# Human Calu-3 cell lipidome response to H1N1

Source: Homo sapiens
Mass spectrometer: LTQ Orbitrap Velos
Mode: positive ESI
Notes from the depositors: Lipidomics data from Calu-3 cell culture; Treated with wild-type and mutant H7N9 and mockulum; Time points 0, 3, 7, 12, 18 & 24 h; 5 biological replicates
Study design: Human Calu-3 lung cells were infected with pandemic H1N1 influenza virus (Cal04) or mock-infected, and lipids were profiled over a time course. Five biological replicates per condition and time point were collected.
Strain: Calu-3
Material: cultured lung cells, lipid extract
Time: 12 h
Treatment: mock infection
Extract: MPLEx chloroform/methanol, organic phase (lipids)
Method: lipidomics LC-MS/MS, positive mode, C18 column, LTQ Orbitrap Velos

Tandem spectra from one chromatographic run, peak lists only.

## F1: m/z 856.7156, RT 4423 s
184.0533 : 999
565.6993 : 210
711.7013 : 254
714.8151 : 62
821.1956 : 205
838.8364 : 165
839.5714 : 95

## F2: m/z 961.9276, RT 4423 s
311.3858 : 685
477.4923 : 536
500.6042 : 451
565.4979 : 699
577.6550 : 693
579.7733 : 565
594.5018 : 268
645.6446 : 401
660.6490 : 191
793.6769 : 458
804.6128 : 382
827.9143 : 477
850.2814 : 999
922.3632 : 727
923.2888 : 629
943.5262 : 483
944.7629 : 253

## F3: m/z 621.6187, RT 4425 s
140.0839 : 77
141.1122 : 123
169.2167 : 74
189.0714 : 81
197.0894 : 322
211.1076 : 208
225.2119 : 394
235.1218 : 46
237.2803 : 42
253.2502 : 97
263.3257 : 92
281.3044 : 293
297.2982 : 69
303.3509 : 103
305.3419 : 138
311.6764 : 83
325.2522 : 56
326.1879 : 71
335.2184 : 77
347.4284 : 185
351.4105 : 152
353.3564 : 85
365.4510 : 532
377.2148 : 58
433.1069 : 215
434.1417 : 155
453.6671 : 94
458.3879 : 68
493.2342 : 70
509.4129 : 182
565.4327 : 999
566.4392 : 93
575.4517 : 179
603.4946 : 269
618.1733 : 60

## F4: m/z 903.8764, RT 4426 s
445.4422 : 34
549.5012 : 58
551.5339 : 55
563.5274 : 147
577.4357 : 59
579.8475 : 69
589.1036 : 22
591.5707 : 82
601.4521 : 61
605.5532 : 29
619.6643 : 186
621.6133 : 124
635.9488 : 79
647.7018 : 999
675.6892 : 49
702.6481 : 72
714.5684 : 66
846.8876 : 30
865.9839 : 48
883.5509 : 26
885.2355 : 39

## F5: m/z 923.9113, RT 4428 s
307.3563 : 67
524.5412 : 93
531.3009 : 69
552.4706 : 110
566.6006 : 89
577.5698 : 104
583.7694 : 64
591.4272 : 83
594.3488 : 87
621.3887 : 126
622.7388 : 219
623.7670 : 186
624.7742 : 175
625.7030 : 97
635.7200 : 111
639.6536 : 134
648.7086 : 110
649.6932 : 750
650.7869 : 975
652.8453 : 71
664.8040 : 147
667.8407 : 81
678.7812 : 358
811.9902 : 151
835.8710 : 75
848.3195 : 106
852.8840 : 107
863.8879 : 90
867.8633 : 74
887.0883 : 72
890.1873 : 68
892.5298 : 65
905.2593 : 112
906.1298 : 999
907.0026 : 877
915.9233 : 82

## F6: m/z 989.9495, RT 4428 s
227.1150 : 154
313.2627 : 92
545.5171 : 210
576.7683 : 111
577.5182 : 132
578.7371 : 445
591.6028 : 168
604.6261 : 473
606.7775 : 121
633.5367 : 150
652.5479 : 67
661.6547 : 315
684.5690 : 216
689.6591 : 528
690.8069 : 999
691.7913 : 111
715.9766 : 286
716.9926 : 69
718.8350 : 248
719.6958 : 64
791.4991 : 245
878.0729 : 194
926.8566 : 115
948.2191 : 146
956.2222 : 221
957.4055 : 176
961.4503 : 239
964.2444 : 153
971.1426 : 59
972.2936 : 848
973.1683 : 339
974.4896 : 118
981.2230 : 320

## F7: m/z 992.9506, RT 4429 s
577.5663 : 329
578.6005 : 948
579.6482 : 631
580.6174 : 33
581.6122 : 34
605.6116 : 169
606.6552 : 432
607.6958 : 292
635.6746 : 27
663.7633 : 89
664.8296 : 130
665.7610 : 106
689.7315 : 104
690.7438 : 334
691.7123 : 677
692.7534 : 704
693.7299 : 999
710.1384 : 37
717.9152 : 126
718.7627 : 526
719.7491 : 627
720.6958 : 33
721.8191 : 27
974.8948 : 39
976.0082 : 272

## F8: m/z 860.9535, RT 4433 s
184.0626 : 742
186.0883 : 404
187.0329 : 145
269.2592 : 345
454.5067 : 189
457.2958 : 84
464.5175 : 281
472.2946 : 210
504.2817 : 348
538.3765 : 315
549.5055 : 278
577.6902 : 220
579.7043 : 444
602.4701 : 402
603.4781 : 85
604.6542 : 369
646.4219 : 181
720.4817 : 164
736.4373 : 334
741.5931 : 162
774.6981 : 181
794.9285 : 199
800.9906 : 459
802.6536 : 174
816.7928 : 319
824.3575 : 580
826.4237 : 999
827.0326 : 115
833.9719 : 309
838.1450 : 202
842.7446 : 556
843.6339 : 320

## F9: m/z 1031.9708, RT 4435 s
577.7329 : 99
578.5945 : 147
591.6529 : 208
592.6581 : 134
605.6810 : 260
606.6644 : 230
618.4094 : 323
619.6155 : 461
620.7631 : 499
631.7624 : 177
634.6846 : 242
645.8530 : 101
646.7699 : 103
647.7162 : 226
648.6559 : 284
661.5350 : 127
675.8705 : 224
676.7042 : 271
689.7858 : 157
690.7623 : 225
701.4936 : 92
703.7621 : 455
704.8511 : 671
715.8585 : 141
716.8669 : 252
718.7778 : 315
730.9067 : 189
731.8247 : 182
732.8369 : 999
744.7469 : 284
746.5575 : 250
757.7540 : 175
758.8839 : 215
996.6637 : 113
1013.7999 : 357
1015.0056 : 963

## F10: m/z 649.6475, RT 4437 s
141.1760 : 55
169.1070 : 109
179.1123 : 96
183.1912 : 76
193.1859 : 138
207.1234 : 70
225.2477 : 68
239.1713 : 47
265.1829 : 93
275.3360 : 156
280.2654 : 128
281.3289 : 87
336.1973 : 64
389.3383 : 73
391.2014 : 90
392.2840 : 117
406.4750 : 59
429.8241 : 46
437.4757 : 49
459.1170 : 54
468.5451 : 66
480.4365 : 69
501.3540 : 137
531.3445 : 64
549.2621 : 46
586.0781 : 77
590.9777 : 157
593.5484 : 582
603.6780 : 141
605.1354 : 55
606.5426 : 105
607.2476 : 55
624.1999 : 99
631.5988 : 999
632.4619 : 141
640.0836 : 84

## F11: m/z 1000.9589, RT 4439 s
115.8979 : 163
159.9684 : 172
184.0733 : 999
222.0625 : 185
223.8265 : 163
389.0365 : 218
495.1901 : 156
505.7089 : 206
554.5469 : 207
674.7253 : 189
701.1171 : 198
925.0105 : 165
933.3596 : 248

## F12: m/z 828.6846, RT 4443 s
184.0036 : 999
478.2228 : 22
560.4849 : 24
564.6047 : 33
687.6975 : 25
768.5673 : 31
769.8547 : 46
810.2321 : 88
811.2930 : 95

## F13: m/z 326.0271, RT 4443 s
222.9938 : 45
223.9782 : 137
224.9789 : 954
248.9735 : 23
266.0058 : 355
266.9894 : 999

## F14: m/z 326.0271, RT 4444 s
123.1049 : 23
177.2163 : 24
194.2072 : 25
196.1289 : 46
227.1394 : 25
233.1197 : 34
248.0984 : 22
249.1822 : 21
252.2061 : 22
265.9364 : 999
266.9761 : 431
268.1187 : 29
281.2705 : 38
283.0968 : 31
290.3188 : 22
307.3564 : 79
308.3162 : 199
309.1890 : 62
316.6853 : 20

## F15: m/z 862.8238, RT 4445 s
277.1158 : 130
309.2610 : 182
310.3202 : 171
410.2869 : 156
456.3616 : 149
477.1991 : 104
498.0369 : 100
506.4183 : 225
524.6619 : 103
575.8722 : 396
577.2847 : 118
580.7379 : 207
605.6354 : 191
610.4189 : 254
624.7076 : 210
638.7064 : 192
680.0054 : 166
705.0403 : 115
707.7261 : 90
740.3931 : 93
785.8092 : 91
803.0647 : 148
803.8280 : 100
804.7999 : 336
819.2998 : 107
832.1453 : 113
833.5579 : 147
844.6783 : 999
845.4031 : 336
846.6288 : 351

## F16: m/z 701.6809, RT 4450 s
165.1537 : 128
179.1788 : 56
191.0865 : 81
193.0056 : 118
219.2374 : 88
223.2639 : 55
247.1437 : 161
265.2581 : 89
267.2822 : 64
275.2948 : 66
277.1553 : 72
279.1953 : 60
289.2920 : 180
290.2680 : 69
307.2285 : 266
308.2754 : 48
317.2838 : 54
323.3371 : 92
335.3351 : 94
345.3630 : 70
349.3470 : 107
351.3739 : 65
363.4137 : 107
373.3412 : 767
374.4530 : 103
377.3370 : 88
391.3578 : 999
392.4698 : 60
401.4592 : 555
431.2264 : 55
434.4472 : 54
487.5852 : 63
557.7974 : 59
588.0713 : 54
683.8792 : 237
686.2221 : 54

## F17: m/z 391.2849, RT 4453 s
113.0802 : 281
148.9616 : 782
167.0659 : 173
260.9885 : 261
279.0912 : 999
373.3488 : 48

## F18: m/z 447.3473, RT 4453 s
85.1154 : 82
141.1358 : 658
149.0433 : 63
289.1461 : 999
307.2263 : 192
387.2642 : 72
403.4289 : 55
429.2974 : 303
430.1763 : 23
431.1936 : 32
440.9991 : 21

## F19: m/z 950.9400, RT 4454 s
356.2809 : 51
492.5252 : 103
551.5450 : 94
564.6211 : 207
565.5881 : 52
566.8624 : 79
579.6927 : 167
583.7581 : 55
603.7147 : 150
605.6078 : 101
629.4774 : 137
641.5975 : 97
649.7804 : 234
650.6938 : 230
651.8297 : 348
665.7241 : 81
675.8518 : 83
676.7538 : 353
677.8029 : 999
680.5491 : 58
690.9618 : 121
691.7484 : 248
705.5917 : 103
808.8676 : 62
838.8142 : 172
884.6116 : 51
890.6819 : 87
891.8240 : 99
900.5375 : 64
909.3019 : 50
919.6241 : 101
922.8077 : 109
923.5936 : 55
933.0060 : 482
933.9215 : 745
934.6609 : 78

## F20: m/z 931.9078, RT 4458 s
535.5188 : 20
537.4259 : 46
563.6794 : 481
577.8187 : 37
591.5238 : 45
593.6001 : 23
603.7114 : 44
604.6934 : 84
606.6243 : 25
619.5840 : 29
621.9205 : 34
630.5974 : 26
631.7812 : 51
632.6065 : 166
634.6552 : 21
635.8104 : 27
647.6461 : 171
649.6626 : 307
658.8698 : 24
663.6920 : 245
675.7230 : 999
677.6863 : 48
689.8534 : 27
703.7507 : 29
802.5615 : 35
837.4845 : 21
857.7960 : 20
872.8220 : 23
873.8855 : 22
886.7859 : 23
890.2030 : 32
896.0083 : 44
913.7681 : 39
914.8905 : 94
931.9160 : 418

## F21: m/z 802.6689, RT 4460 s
184.0803 : 999
439.2073 : 33
482.1012 : 23
533.5591 : 57
546.4707 : 23
563.9070 : 24
589.3928 : 49
611.6682 : 55
620.3891 : 36
644.7947 : 34
675.8787 : 39
690.9806 : 23
698.3412 : 23
724.9666 : 67
742.9641 : 34
748.6720 : 54
756.8552 : 34
758.0958 : 45
764.9066 : 23
766.7277 : 110
769.0752 : 41
770.1813 : 82
770.8433 : 27
780.9899 : 38
784.4690 : 143
785.0703 : 51
794.1431 : 45

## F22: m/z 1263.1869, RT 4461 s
318.3002 : 95
390.1539 : 169
483.3209 : 82
565.4662 : 83
616.1386 : 119
655.6483 : 139
698.6055 : 108
707.6980 : 48
793.8323 : 111
801.8468 : 131
837.8430 : 180
854.7991 : 117
978.9656 : 149
1005.5546 : 103
1058.7278 : 314
1096.8431 : 98
1100.3059 : 84
1133.1494 : 89
1137.2122 : 62
1151.2047 : 179
1160.8730 : 122
1175.5371 : 93
1200.2490 : 84
1202.4091 : 87
1203.5685 : 160
1205.2391 : 127
1208.5272 : 137
1212.7458 : 136
1217.6531 : 225
1227.4658 : 137
1244.3602 : 409
1245.2778 : 999
1246.2484 : 437
1248.4402 : 425
1255.0375 : 120
1261.1376 : 182

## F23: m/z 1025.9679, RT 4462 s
389.9977 : 112
577.7150 : 89
601.5187 : 136
615.6371 : 141
628.4533 : 79
657.4979 : 90
659.7765 : 76
660.7684 : 79
673.7375 : 120
675.6390 : 304
685.6666 : 77
695.1599 : 87
697.8538 : 72
701.4438 : 85
713.9178 : 96
727.7373 : 102
741.7156 : 182
742.6830 : 85
743.6594 : 75
753.6621 : 106
769.7876 : 140
781.7190 : 96
843.0101 : 71
846.9304 : 98
966.9409 : 83
968.2480 : 149
968.9666 : 116
978.8749 : 73
980.1726 : 97
981.2853 : 130
990.9917 : 86
995.4624 : 144
1008.1478 : 454
1009.1903 : 698
1010.0691 : 999
1011.0560 : 92

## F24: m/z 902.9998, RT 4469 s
575.7807 : 32
577.6350 : 35
601.5769 : 75
603.5512 : 999
605.5518 : 83
619.5500 : 24
621.7557 : 29
629.5613 : 24
843.6965 : 88
844.8083 : 47
856.7701 : 29
867.9246 : 61
885.0378 : 77
885.9060 : 361

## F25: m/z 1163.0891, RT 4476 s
243.9532 : 173
388.1274 : 120
451.1309 : 80
503.4356 : 587
559.5844 : 172
686.5388 : 378
713.6007 : 379
715.7509 : 152
862.0404 : 351
879.6044 : 89
883.0481 : 326
889.9203 : 569
892.4208 : 145
917.6864 : 164
938.7465 : 95
967.3953 : 228
1036.9087 : 292
1104.9727 : 373
1106.0406 : 234
1108.3157 : 233
1116.2054 : 177
1124.9382 : 296
1144.4736 : 65
1145.2839 : 999
1146.2612 : 388
1147.3507 : 325
1161.3635 : 170

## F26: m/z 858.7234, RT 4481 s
183.9911 : 999
184.9846 : 267
185.9856 : 55
537.5312 : 31
602.6847 : 39
611.6061 : 25
795.9916 : 21
798.2476 : 29
799.1202 : 58
799.8546 : 48
800.6509 : 35
826.9274 : 51
840.7349 : 110
841.6488 : 186
849.9917 : 38

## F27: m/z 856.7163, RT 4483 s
183.9924 : 999
838.9191 : 24

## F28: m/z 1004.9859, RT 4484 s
564.6205 : 60
574.7059 : 35
591.4047 : 51
592.6895 : 124
593.7546 : 45
619.9051 : 96
620.6724 : 168
621.6531 : 40
639.2458 : 48
648.5418 : 87
649.6966 : 300
675.9160 : 48
676.8270 : 123
677.8287 : 85
703.7896 : 140
704.9293 : 215
705.8090 : 244
717.9010 : 58
723.9479 : 32
730.7679 : 275
731.8232 : 370
733.6332 : 43
747.7627 : 33
757.4962 : 33
867.6202 : 33
889.0720 : 38
918.4355 : 36
944.6747 : 41
945.8054 : 69
947.0050 : 42
960.6213 : 35
966.2162 : 36
970.1454 : 113
986.5000 : 181
987.1387 : 198
988.1011 : 999

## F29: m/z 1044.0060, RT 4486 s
330.9533 : 147
387.8080 : 147
388.9980 : 209
389.8690 : 488
424.1327 : 475
425.0292 : 671
426.2800 : 809
453.1696 : 284
486.0743 : 542
577.3168 : 377
648.6901 : 308
673.6296 : 170
695.4781 : 140
803.6820 : 382
857.7770 : 406
876.7638 : 220
932.1078 : 529
980.0730 : 252
983.0568 : 194
985.9658 : 305
1009.4486 : 215
1014.7198 : 563
1016.1372 : 999
1025.2053 : 884
1026.6117 : 229

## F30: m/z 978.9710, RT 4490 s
492.7576 : 42
551.7479 : 40
564.7650 : 37
565.5932 : 107
574.5902 : 181
575.5979 : 75
576.5824 : 43
592.6088 : 37
598.4352 : 35
606.7224 : 42
650.8136 : 58
673.8416 : 44
674.7543 : 39
677.7334 : 122
679.7833 : 134
691.5696 : 68
694.3866 : 61
703.8438 : 136
704.7676 : 107
705.7800 : 350
706.5575 : 101
713.2446 : 36
811.8752 : 38
848.0111 : 45
868.0007 : 48
894.4587 : 35
915.8750 : 41
917.0476 : 49
918.6444 : 167
919.6868 : 54
934.8124 : 60
943.7904 : 79
960.3925 : 63
961.0670 : 175
962.0601 : 416
978.9623 : 999

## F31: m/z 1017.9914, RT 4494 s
388.1243 : 97
390.2511 : 95
412.9047 : 90
426.1304 : 171
573.9255 : 136
606.7345 : 195
609.3583 : 136
623.6628 : 146
631.5210 : 87
643.2629 : 130
647.1068 : 94
667.3813 : 213
689.8420 : 210
690.6874 : 106
711.7957 : 120
716.9543 : 284
717.7964 : 170
718.8031 : 712
733.5542 : 137
738.9462 : 109
746.1886 : 116
761.8969 : 94
813.2856 : 102
872.8596 : 173
904.8593 : 184
930.4457 : 86
947.1233 : 247
955.2965 : 127
957.1219 : 126
958.0183 : 267
972.9901 : 355
974.7321 : 103
983.2086 : 194
999.4102 : 545
1000.1416 : 999
1001.1255 : 352

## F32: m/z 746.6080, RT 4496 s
184.0799 : 999
547.4552 : 167
605.6566 : 107
710.3225 : 28
728.0480 : 66
728.8282 : 64
729.6542 : 69
738.8883 : 21

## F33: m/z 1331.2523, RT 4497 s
330.2393 : 106
340.2515 : 72
373.3970 : 71
375.4405 : 78
381.8126 : 77
413.4622 : 106
437.4916 : 86
483.4913 : 137
503.4848 : 78
532.5688 : 139
551.7184 : 73
597.6729 : 77
625.6791 : 147
648.5370 : 78
651.4449 : 92
672.3573 : 85
750.8970 : 99
753.7870 : 83
884.9485 : 209
887.1432 : 75
929.9989 : 74
934.3180 : 121
952.9690 : 72
953.9506 : 135
1023.1143 : 107
1028.8884 : 90
1031.1182 : 100
1158.4474 : 74
1165.3361 : 179
1191.3127 : 90
1204.3408 : 122
1251.9717 : 80
1272.8059 : 81
1313.8939 : 105
1314.7778 : 597
1315.4874 : 999

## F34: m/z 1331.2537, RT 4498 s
281.2589 : 104
295.2191 : 64
309.1912 : 94
379.4187 : 114
503.6514 : 99
523.8233 : 130
545.6083 : 60
575.6981 : 125
597.6194 : 55
599.6207 : 75
613.5045 : 113
658.1991 : 159
669.8982 : 91
681.9680 : 188
711.5496 : 93
728.0251 : 208
815.7935 : 157
885.9031 : 86
903.9475 : 127
938.2251 : 173
967.8130 : 89
1022.0055 : 60
1078.1666 : 162
1114.2413 : 174
1199.5850 : 62
1206.4930 : 71
1218.1622 : 156
1232.1433 : 206
1259.4136 : 100
1269.1287 : 296
1273.1610 : 74
1285.5061 : 171
1296.4757 : 151
1312.8704 : 371
1314.3953 : 999
1329.5405 : 92

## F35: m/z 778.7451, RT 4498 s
94.0583 : 45
119.1396 : 62
144.8912 : 50
184.0732 : 999
185.0765 : 306
186.0780 : 74
210.2661 : 57
253.9066 : 64

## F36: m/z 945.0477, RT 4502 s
223.1230 : 27
281.1509 : 48
294.2243 : 26
546.5010 : 35
564.3045 : 27
603.7435 : 38
606.4402 : 41
612.1903 : 49
623.9106 : 34
632.7218 : 33
641.5693 : 65
645.7938 : 35
646.7885 : 62
652.4352 : 32
660.6638 : 41
761.7181 : 32
762.5929 : 38
792.3055 : 28
814.9329 : 33
830.5009 : 40
881.9270 : 55
884.6764 : 168
885.7277 : 105
889.3740 : 35
900.5941 : 36
902.1464 : 27
905.2273 : 47
906.9490 : 46
908.9836 : 89
909.8955 : 51
921.7856 : 37
927.0430 : 446
927.9380 : 451
928.6306 : 97
935.8079 : 29
945.0568 : 999

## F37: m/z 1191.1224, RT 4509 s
452.9760 : 37
784.7252 : 344
807.7430 : 106
890.0909 : 674
917.7952 : 360
919.0211 : 87
940.9204 : 173
967.0939 : 121
987.5017 : 97
1005.1313 : 208
1009.2446 : 85
1028.2012 : 174
1036.7380 : 226
1057.5386 : 427
1070.8765 : 55
1089.2278 : 277
1093.3610 : 238
1131.4658 : 61
1135.4568 : 180
1138.6094 : 243
1139.2236 : 359
1146.2457 : 71
1147.4532 : 106
1148.5066 : 138
1160.4591 : 386
1172.0649 : 184
1172.8562 : 239
1174.2095 : 999

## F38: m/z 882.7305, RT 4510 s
183.9895 : 999
186.0566 : 31
410.3643 : 54
502.3381 : 25
508.5015 : 31
572.4609 : 23
580.7620 : 22
591.7341 : 28
592.6429 : 51
595.4200 : 29
599.5824 : 154
600.5214 : 101
601.7609 : 47
616.6548 : 42
619.4176 : 33
625.5107 : 22
626.6328 : 24
627.8473 : 31
628.8563 : 27
665.8284 : 23
699.6226 : 33
715.0869 : 26
722.4481 : 21
770.7402 : 56
785.8342 : 29
799.0555 : 23
808.1666 : 26
811.8477 : 27
822.6761 : 30
823.6555 : 120
824.6403 : 36
839.1791 : 28
844.9866 : 21
857.1102 : 29
864.8267 : 299
866.0126 : 82

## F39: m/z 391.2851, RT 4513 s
113.0428 : 256
148.9337 : 898
166.9382 : 157
261.1096 : 181
279.0988 : 999
373.2961 : 51

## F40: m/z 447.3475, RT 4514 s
85.0645 : 97
99.0990 : 98
141.0513 : 746
149.0063 : 51
289.0920 : 999
307.2099 : 271
429.4133 : 99
